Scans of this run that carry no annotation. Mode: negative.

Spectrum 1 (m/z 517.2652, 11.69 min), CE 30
59.0139 100
338.4037 56
495.8318 56
175.8447 53
243.8406 52

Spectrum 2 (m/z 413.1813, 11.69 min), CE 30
59.0139 100
364.0363 33
233.8929 29
311.0763 29

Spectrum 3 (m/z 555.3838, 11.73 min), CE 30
555.3846 100
59.0137 4
464.8389 3
268.7937 3

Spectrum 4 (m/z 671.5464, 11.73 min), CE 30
76.0240 100
71.0128 80
586.1401 77
94.0162 76

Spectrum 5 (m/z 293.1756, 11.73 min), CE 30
193.1602 100
249.1865 67
293.1782 66
182.1074 29

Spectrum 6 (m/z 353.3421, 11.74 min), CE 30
353.3448 100
267.1978 8
53.0183 7
53.0350 7

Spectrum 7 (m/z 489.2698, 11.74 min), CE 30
59.0139 100
489.2765 83
87.0089 79
143.0711 57

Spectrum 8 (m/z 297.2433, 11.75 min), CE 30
297.2430 100
135.0733 4

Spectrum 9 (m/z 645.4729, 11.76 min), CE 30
624.4576 100
71.4929 85
194.1262 79

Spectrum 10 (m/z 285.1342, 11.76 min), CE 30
59.0140 100

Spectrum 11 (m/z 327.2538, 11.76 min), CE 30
327.2578 100
59.0138 49
52.9701 23
261.9088 20
138.8457 18

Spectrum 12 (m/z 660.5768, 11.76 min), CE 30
636.1803 100
238.4989 86
328.0940 86

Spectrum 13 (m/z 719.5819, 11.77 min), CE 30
121.0294 100
130.8752 15
161.9203 14
82.0786 13

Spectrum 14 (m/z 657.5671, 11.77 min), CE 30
99.7553 100
123.3911 99
70.3977 97
280.5623 96
164.3351 93
87.5588 91
129.5320 90
162.5047 82

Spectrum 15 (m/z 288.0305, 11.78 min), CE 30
59.0138 100
227.9734 16
203.9724 11
185.9629 6

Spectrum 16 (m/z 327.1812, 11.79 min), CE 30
59.0138 100
188.8109 45
87.0092 43
98.9169 40
62.0458 39
131.0922 36

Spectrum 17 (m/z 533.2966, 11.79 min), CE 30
59.0139 100
133.0329 50
89.8570 50
358.5401 48
176.4067 46
81.3083 46

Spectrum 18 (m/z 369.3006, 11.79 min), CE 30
369.2979 100
59.0140 32
311.2244 29
51.9104 22

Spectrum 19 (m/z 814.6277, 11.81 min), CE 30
289.2964 100
288.2920 86
290.2996 59
740.5865 40
241.2164 37
242.2201 34
291.3026 24
243.2247 13
739.5908 12
468.3025 10
168.0443 8
222.7498 7
104.1336 6
778.3845 5

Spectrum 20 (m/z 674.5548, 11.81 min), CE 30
556.7632 100
210.9985 92
591.9094 84

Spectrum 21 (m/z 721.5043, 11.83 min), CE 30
368.3857 100
142.7719 70
75.8495 69
120.9296 66
90.9929 65
173.5583 58

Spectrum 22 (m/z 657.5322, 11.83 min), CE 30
221.5070 100
90.9991 98
112.8536 92
131.5621 89

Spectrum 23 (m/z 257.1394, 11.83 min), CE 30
257.1410 100
137.0613 82
87.0085 76
153.0923 71
175.1008 44

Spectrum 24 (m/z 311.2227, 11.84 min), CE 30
223.2084 100
311.2229 89

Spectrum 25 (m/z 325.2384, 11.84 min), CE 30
325.2393 100
325.3147 74
325.2009 55
325.2767 52

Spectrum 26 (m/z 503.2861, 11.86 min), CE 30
59.0138 100
97.0662 42
298.2415 35
97.7169 35

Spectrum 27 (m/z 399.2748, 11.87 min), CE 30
59.0139 100
138.2698 42
161.0655 41
286.4080 39
65.5348 36
158.4400 35

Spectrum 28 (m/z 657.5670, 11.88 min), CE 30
519.1083 100
117.7708 91
217.4217 86

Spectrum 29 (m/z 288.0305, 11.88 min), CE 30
59.0138 100
227.9729 16
203.9731 11
185.9627 7
228.9809 4

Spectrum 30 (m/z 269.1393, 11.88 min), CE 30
269.1405 100
131.0516 93

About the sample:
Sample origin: Caenorhabditis elegans
MS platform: Thermo Orbitrap ID-X Tribrid
Run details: method: negative mode lipidomics, C18; genotype: osm-8(dr170) ptr-23(dr180) double mutant; medium: NGM plates with OP50, 51 mM NaCl; material: whole worms (day 1 adults); time: day 1 adult; sample source: C.Elegans tissue
Title: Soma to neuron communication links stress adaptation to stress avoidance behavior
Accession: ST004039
